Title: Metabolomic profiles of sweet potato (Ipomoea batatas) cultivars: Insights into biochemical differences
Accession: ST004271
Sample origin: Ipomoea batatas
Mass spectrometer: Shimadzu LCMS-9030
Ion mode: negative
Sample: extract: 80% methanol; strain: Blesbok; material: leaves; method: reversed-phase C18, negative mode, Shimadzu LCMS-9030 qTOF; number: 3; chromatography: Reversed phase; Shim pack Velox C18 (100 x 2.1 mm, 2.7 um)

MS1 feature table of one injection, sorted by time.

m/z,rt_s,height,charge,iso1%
633.2149,267,1.2e3,-,-
438.1462,267,1.0e3,-,-
554.2322,267,9.0e2,-,-
437.1513,268,3.1e3,-,-
293.1067,268,3.0e3,-,-
589.3242,268,2.2e3,-,-
745.2637,268,1.4e3,-,-
643.2787,268,2.8e3,-,-
686.2932,268,2.6e3,-,-
453.2175,268,1.2e3,-,-
523.2391,268,1.2e3,-,-
615.2477,268,1.1e3,-,-
537.1999,268,2.8e3,1,42
875.3984,268,1.2e3,-,-
653.2812,268,9.5e2,-,-
493.2110,269,3.2e3,-,-
553.2280,269,1.9e3,-,-
673.2538,269,1.4e3,-,-
479.1966,269,3.6e3,-,-
887.4225,269,2.9e3,-,-
458.1260,269,1.2e3,-,-
909.4121,269,1.2e3,1,54
477.2258,269,1.2e3,-,-
483.1613,269,9.9e2,-,-
531.1158,269,9.2e2,-,-
499.1594,269,2.0e3,-,-
441.2505,269,1.5e3,-,-
357.0620,269,1.6e3,-,-
467.2209,269,1.5e3,-,-
494.2152,269,1.1e3,-,-
357.1922,269,1.8e3,-,-
804.3765,269,1.5e3,1,47
888.4277,269,1.5e3,-,-
497.1805,269,1.2e3,-,-
225.1496,269,1.2e3,-,-
524.2206,269,1.1e3,-,-
687.2948,269,1.1e3,-,-
931.4425,269,1.1e3,-,-
677.2831,270,1.4e3,-,-
464.1787,270,9.2e2,-,-
383.1385,270,2.2e3,-,-
875.4076,270,1.4e3,-,-
627.2607,270,9.8e2,-,-
803.3166,270,2.6e3,1,50
405.2037,270,1.9e3,-,-
515.2842,270,1.2e3,-,-
491.2862,270,1.1e3,-,-
707.2669,270,1.1e3,-,-
826.3582,270,1.0e3,-,-
671.2713,270,2.0e3,1,30
487.3753,270,9.2e2,-,-
623.2387,270,9.2e2,-,-
362.1905,270,2.8e3,-,-
480.1996,270,1.1e3,-,-
425.1808,271,2.2e3,-,-
449.2767,271,1.4e3,-,-
825.3544,271,2.0e3,-,-
537.2343,271,1.8e3,-,-
486.2438,271,1.5e3,-,-
401.1827,271,1.3e3,-,-
469.1705,271,2.9e3,1,34
509.2389,271,1.7e3,1,33
665.3209,271,1.6e3,1,48
477.2087,271,1.4e3,-,-
749.3423,271,1.4e3,-,-
593.2255,271,1.4e3,-,-
515.2346,271,1.2e3,-,-
459.1389,271,9.8e2,-,-
446.2485,272,1.8e3,-,-
715.3689,272,1.1e3,-,-
546.2305,272,1.1e3,-,-
875.4158,272,1.0e3,-,-
443.2295,272,2.1e3,-,-
209.0948,272,1.5e3,-,-
623.3293,272,1.5e3,-,-
600.2963,272,1.3e3,-,-
579.2812,272,3.4e3,-,-
403.3131,272,1.5e3,-,-
631.3348,272,1.6e3,1,52
515.2701,273,1.5e3,-,-
227.1290,273,3.3e3,-,-
522.2365,273,1.2e3,-,-
565.2601,273,3.5e3,1,38
448.2346,273,2.3e3,-,-
193.0871,273,1.7e3,-,-
395.2054,273,2.3e3,-,-
363.1945,273,1.6e3,-,-
371.1655,273,9.3e2,-,-
317.1051,273,1.2e3,-,-
525.1997,273,1.0e3,-,-
436.1752,273,9.9e2,-,-
590.3274,273,8.9e2,-,-
241.0492,274,1.3e3,-,-
567.2597,274,1.3e3,-,-
612.2551,274,9.8e2,-,-
757.3878,274,1.8e3,-,-
659.2388,274,9.1e2,-,-
538.1059,274,1.4e3,-,-
615.2930,274,1.3e3,-,-
661.2517,275,2.0e3,-,-
